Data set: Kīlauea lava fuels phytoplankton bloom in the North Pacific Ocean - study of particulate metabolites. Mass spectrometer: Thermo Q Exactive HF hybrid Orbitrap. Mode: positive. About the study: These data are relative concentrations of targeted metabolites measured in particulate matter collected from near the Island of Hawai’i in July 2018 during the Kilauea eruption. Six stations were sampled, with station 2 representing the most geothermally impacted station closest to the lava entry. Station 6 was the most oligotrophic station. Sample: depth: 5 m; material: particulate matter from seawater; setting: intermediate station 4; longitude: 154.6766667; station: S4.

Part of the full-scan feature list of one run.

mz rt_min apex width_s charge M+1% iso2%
268.154 8.40 4.1e4 12 - - -
104.031 8.40 6.0e5 500 - - -
141.984 8.41 7.7e4 3 - - -
90.009 8.42 4.5e4 3 - - -
156.991 8.43 3.2e5 2 - - -
111.021 8.44 8.4e5 8 - - -
328.837 8.44 4.2e4 20 - - -
188.563 8.44 2.3e5 2 - - -
141.984 8.44 5.9e4 1 - - -
450.270 8.44 5.6e4 2 - - -
415.233 8.44 5.6e4 2 - - -
293.211 8.45 8.7e4 3 - - -
275.201 8.45 4.2e4 3 - - -
228.196 8.45 3.4e5 8 1 18 -
222.593 8.45 6.6e4 4 - - -
188.563 8.46 2.1e5 3 - - -
90.009 8.47 4.3e4 4 - - -
103.034 8.48 5.2e4 4 - - -
131.035 8.48 5.5e4 7 - - -
101.769 8.49 4.2e4 6 - - -
141.984 8.50 8.0e4 5 - - -
214.986 8.50 7.2e4 2 - - -
99.014 8.50 4.2e4 2 - - -
156.991 8.50 3.7e5 5 - - -
200.991 8.50 5.6e4 8 - - -
111.023 8.50 5.4e4 7 - - -
251.201 8.52 4.7e4 7 - - -
111.023 8.52 4.9e4 6 - - -
188.563 8.54 1.9e5 4 - - -
99.014 8.54 5.8e4 3 - - -
316.248 8.54 8.0e4 3 - - -
102.042 8.54 5.3e4 20 - - -
285.206 8.54 4.0e4 21 - - -
172.170 8.55 6.0e4 4 - - -
269.211 8.57 1.7e5 7 - - -
235.133 8.57 5.1e4 6 - - -
293.930 8.57 4.1e4 122 - - -
156.991 8.57 3.6e5 5 - - -
319.937 8.57 4.0e4 47 - - -
276.015 8.58 8.5e4 5 - - -
200.991 8.58 5.5e4 5 - - -
240.196 8.58 5.2e4 3 - - -
90.009 8.58 3.9e4 3 - - -
95.050 8.58 2.1e5 4 - - -
284.041 8.58 4.5e4 7 - - -
102.092 8.59 6.8e4 14 - - -
328.164 8.59 6.6e4 3 - - -
258.207 8.59 4.5e4 3 - - -
188.563 8.61 2.0e5 10 - - -
92.523 8.61 4.1e4 53 - - -
333.167 8.61 4.3e4 3 - - -
101.060 8.61 3.9e4 47 - - -
311.185 8.62 3.5e5 6 1 20 -
169.009 8.63 6.7e4 5 - - -
334.222 8.63 3.9e4 2 - - -
156.991 8.63 4.3e5 2 - - -
245.175 8.63 1.2e5 3 - - -
317.196 8.63 9.0e4 2 - - -
112.520 8.63 4.4e4 3 - - -
227.164 8.63 4.0e4 2 - - -
203.604 8.64 7.3e4 2 - - -
271.003 8.64 5.5e4 9 - - -
90.009 8.64 4.4e4 4 - - -
365.175 8.64 1.0e5 3 - - -
115.557 8.64 4.4e4 25 - - -
200.991 8.65 4.8e4 4 - - -
102.043 8.65 5.3e4 10 - - -
267.196 8.67 4.1e4 6 - - -
99.014 8.68 8.1e4 2 - - -
295.227 8.68 5.7e4 3 - - -
216.982 8.68 4.2e4 4 - - -
331.248 8.69 7.1e4 3 - - -
111.023 8.69 5.8e4 3 - - -
90.009 8.69 5.8e4 3 - - -
257.175 8.69 1.1e5 3 - - -
343.296 8.71 1.6e5 4 1 18 -
277.180 8.72 7.1e4 3 - - -
123.548 8.72 4.4e4 16 - - -
138.995 8.73 8.5e5 2 - - -
169.977 8.73 8.3e5 367 - - -
244.957 8.73 7.7e5 1 - - -
109.522 8.73 7.6e5 5 - - -
167.999 8.73 7.5e5 3 - - -
196.048 8.73 7.3e5 2 2 16 -
224.012 8.73 7.2e5 2 1 6 14
153.993 8.73 5.3e5 2 - - -
158.986 8.73 5.3e5 2 - - -
155.991 8.73 5.1e5 2 1 12 7
246.954 8.73 4.6e5 1 - - -
110.519 8.73 4.2e5 5 - - -
141.984 8.73 3.4e5 2 - - -
185.965 8.73 3.3e5 2 - - -
180.990 8.73 2.8e5 2 - - -
194.022 8.73 2.5e5 2 - - -
205.017 8.73 2.4e5 6 - - -
226.991 8.73 2.4e5 2 - - -
111.522 8.73 2.4e5 2 - - -
141.959 8.73 2.3e5 2 - - -
211.988 8.73 1.9e5 2 - - -
254.986 8.73 1.8e5 1 - - -
285.984 8.73 1.8e5 1 - - -
323.883 8.73 1.7e5 34 - - -
203.931 8.73 1.6e5 2 - - -
214.983 8.73 1.4e5 1 - - -
181.988 8.73 1.4e5 2 - - -
287.981 8.73 1.3e5 2 - - -
187.962 8.73 1.2e5 1 - - -
150.996 8.73 1.2e5 2 - - -
207.018 8.73 1.2e5 2 - - -
212.986 8.73 1.2e5 2 - - -
303.884 8.73 1.0e5 3 - - -
328.916 8.73 1.0e5 1 - - -
90.507 8.73 9.9e4 2 - - -
205.928 8.73 9.7e4 1 - - -
90.009 8.73 9.4e4 1 - - -
197.017 8.73 8.5e4 2 - - -
192.022 8.73 8.5e4 3 - - -
183.986 8.73 8.3e4 6 - - -
99.014 8.73 8.0e4 2 - - -
149.988 8.73 7.2e4 3 - - -
245.958 8.73 7.2e4 2 - - -
228.988 8.73 7.0e4 2 - - -
112.967 8.73 7.0e4 4 - - -
217.979 8.73 7.0e4 3 - - -
248.952 8.73 6.5e4 2 - - -
171.959 8.73 6.3e4 3 - - -
97.969 8.73 6.2e4 2 - - -
200.013 8.73 6.0e4 2 - - -
174.999 8.73 5.8e4 4 - - -
231.971 8.73 5.8e4 7 - - -
228.008 8.73 5.4e4 2 - - -
222.016 8.73 5.3e4 2 - - -
160.984 8.73 5.1e4 3 - - -
133.033 8.73 5.1e4 4 - - -
209.013 8.73 4.8e4 4 - - -
219.976 8.73 4.7e4 5 - - -
157.006 8.73 4.6e4 3 - - -
110.521 8.74 6.5e5 4 - - -
132.531 8.74 5.3e5 2 - - -
181.014 8.74 4.2e5 2 - - -
137.988 8.74 2.9e5 44 - - -
165.983 8.74 2.7e5 4 - - -
108.023 8.74 2.4e5 5 - - -
170.961 8.74 1.9e5 2 - - -
155.987 8.74 1.5e5 2 - - -
113.017 8.74 1.5e5 2 - - -
180.022 8.74 1.4e5 2 - - -
97.515 8.74 1.4e5 2 - - -
111.969 8.74 1.4e5 2 - - -
293.999 8.74 1.4e5 2 - - -
166.991 8.74 1.3e5 5 - - -
131.974 8.74 1.3e5 3 - - -
126.972 8.74 1.1e5 3 - - -
111.519 8.74 1.1e5 4 - - -
140.951 8.74 9.6e4 4 - - -
222.592 8.74 8.4e4 11 - - -
262.968 8.74 8.1e4 2 - - -
186.981 8.74 8.1e4 2 - - -
112.520 8.74 7.4e4 2 - - -
173.957 8.74 7.2e4 2 - - -
131.035 8.74 6.7e4 7 - - -
146.021 8.74 6.7e4 2 - - -
133.530 8.74 6.1e4 6 - - -
217.981 8.74 5.9e4 2 - - -
168.999 8.74 5.7e4 6 - - -
170.469 8.74 5.5e4 12 - - -
109.723 8.74 5.5e4 3 - - -
312.943 8.74 5.4e4 6 - - -
264.965 8.74 5.2e4 4 - - -
110.319 8.74 5.1e4 2 - - -
195.050 8.74 4.9e4 3 - - -
124.957 8.74 4.9e4 2 - - -
184.933 8.74 4.5e4 9 - - -
163.991 8.74 4.4e4 4 - - -
91.505 8.74 4.3e4 3 - - -
339.855 8.74 3.9e4 4 - - -
103.032 8.74 2.1e5 337 - - -
124.044 8.74 1.2e5 14 - - -
90.009 8.75 7.1e4 2 - - -
166.159 8.75 4.4e4 2 - - -
169.009 8.75 6.8e4 7 - - -
387.180 8.77 2.1e5 3 1 29 -
404.207 8.77 1.9e5 3 1 21 -
432.238 8.77 8.3e4 3 - - -
267.196 8.77 4.6e4 3 - - -
188.563 8.78 1.9e5 3 - - -
90.009 8.78 4.2e4 3 - - -
111.021 8.79 8.3e5 2 - - -
143.011 8.79 2.6e5 419 - - -
229.180 8.80 6.9e4 3 - - -
209.037 8.80 4.6e4 38 - - -
167.070 8.81 5.5e4 13 - - -
99.014 8.82 8.6e4 3 - - -
188.563 8.82 1.7e5 3 - - -
213.185 8.83 5.9e4 5 - - -
713.067 8.83 4.2e4 22 - - -
102.092 8.84 7.6e4 10 - - -
95.050 8.84 1.7e5 1 - - -
216.983 8.84 4.5e4 6 - - -
102.533 8.85 3.9e5 462 - - -
